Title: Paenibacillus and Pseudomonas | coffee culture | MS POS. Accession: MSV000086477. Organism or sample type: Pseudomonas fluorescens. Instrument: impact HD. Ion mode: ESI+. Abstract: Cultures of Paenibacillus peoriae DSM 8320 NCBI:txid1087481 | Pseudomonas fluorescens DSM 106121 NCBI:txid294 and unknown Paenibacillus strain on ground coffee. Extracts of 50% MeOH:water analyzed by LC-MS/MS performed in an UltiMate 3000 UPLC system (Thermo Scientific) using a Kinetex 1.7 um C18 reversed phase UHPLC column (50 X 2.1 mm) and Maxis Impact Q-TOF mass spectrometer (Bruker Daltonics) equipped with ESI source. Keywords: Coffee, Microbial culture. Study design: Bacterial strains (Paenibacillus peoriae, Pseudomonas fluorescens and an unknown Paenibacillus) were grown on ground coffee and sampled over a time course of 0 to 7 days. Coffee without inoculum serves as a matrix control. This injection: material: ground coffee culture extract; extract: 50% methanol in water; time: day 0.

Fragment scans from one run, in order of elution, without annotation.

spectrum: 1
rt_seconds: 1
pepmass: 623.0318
moz: [289.926, 331.939, 351.948, 393.962, 395.955, 413.969, 415.963, 455.979, 457.976, 475.988, 477.985, 540.003, 541.007, 558.014, 559.017, 623.033]
I: [45, 57, 67, 162, 42, 114, 99, 129, 40, 166, 297, 790, 91, 274, 43, 999]

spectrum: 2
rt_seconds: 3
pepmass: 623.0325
moz: [289.925, 331.942, 351.947, 393.962, 413.969, 415.966, 455.980, 457.977, 475.989, 477.983, 540.003, 541.007, 558.014, 623.032]
I: [37, 67, 56, 145, 88, 90, 127, 39, 142, 274, 746, 98, 252, 999]

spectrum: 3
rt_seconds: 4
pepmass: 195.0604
moz: [83.013, 108.998, 110.030, 123.004, 138.030, 139.033, 195.060]
I: [60, 42, 229, 135, 999, 68, 285]

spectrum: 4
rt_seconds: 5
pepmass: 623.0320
moz: [289.928, 331.938, 351.947, 393.960, 413.967, 415.966, 455.982, 457.977, 475.989, 477.983, 540.003, 541.007, 558.013, 623.032]
I: [36, 60, 44, 121, 84, 82, 113, 43, 132, 245, 686, 85, 223, 999]

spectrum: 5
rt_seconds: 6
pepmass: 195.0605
moz: [83.013, 108.998, 110.030, 123.004, 138.030, 139.033, 195.061]
I: [70, 43, 245, 137, 999, 71, 289]

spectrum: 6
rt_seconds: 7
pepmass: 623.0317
moz: [289.927, 331.940, 351.949, 393.960, 413.969, 415.963, 455.982, 475.987, 477.984, 540.003, 541.006, 558.014, 623.032]
I: [38, 72, 45, 127, 98, 91, 124, 149, 291, 752, 96, 281, 999]

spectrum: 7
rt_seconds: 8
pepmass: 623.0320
moz: [331.939, 351.949, 353.944, 393.961, 413.967, 415.964, 455.981, 457.977, 475.989, 477.984, 540.003, 541.004, 558.014, 623.032]
I: [49, 47, 42, 116, 107, 98, 118, 49, 151, 264, 732, 77, 269, 999]

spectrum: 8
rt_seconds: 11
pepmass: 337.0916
moz: [98.930, 101.906, 116.945, 119.921, 134.958, 137.936, 138.028, 160.968, 176.959, 179.935, 194.974, 195.060, 197.948, 198.958, 199.947, 215.960, 216.959, 217.963, 257.960, 292.970, 313.088, 337.092]
I: [73, 361, 121, 196, 61, 103, 49, 69, 63, 546, 112, 248, 760, 54, 54, 999, 89, 53, 59, 92, 58, 88]

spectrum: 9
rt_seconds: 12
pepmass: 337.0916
moz: [178.993, 195.061, 215.958, 220.994, 233.063, 235.045, 236.046, 253.057, 254.058, 255.054, 268.047, 271.071, 272.074, 273.069, 277.060, 286.059, 295.072, 296.075, 297.071, 313.084, 314.086, 315.084]
I: [96, 115, 69, 73, 65, 154, 48, 366, 82, 68, 122, 605, 135, 64, 173, 114, 919, 264, 143, 999, 173, 130]

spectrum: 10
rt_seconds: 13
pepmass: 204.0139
moz: [100.965, 101.966, 102.963, 110.962, 118.979, 119.981, 120.978, 136.993, 137.994, 138.991, 142.984, 160.997, 179.010]
I: [487, 75, 84, 76, 999, 181, 143, 707, 123, 116, 33, 86, 126]

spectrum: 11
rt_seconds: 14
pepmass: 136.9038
moz: [64.987, 67.003, 77.984, 78.992, 92.004, 93.011, 94.020, 95.025, 95.999, 110.018, 111.024, 125.010]
I: [131, 33, 177, 100, 821, 306, 999, 79, 141, 372, 47, 149]

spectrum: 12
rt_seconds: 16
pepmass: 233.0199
moz: [94.020, 95.024, 100.965, 104.066, 110.030, 118.979, 120.983, 126.971, 126.986, 130.984, 136.011, 136.904, 136.994, 138.018, 145.001, 146.001, 160.999, 163.013, 164.016]
I: [999, 167, 96, 172, 36, 83, 31, 32, 45, 35, 39, 127, 112, 75, 156, 39, 36, 83, 40]
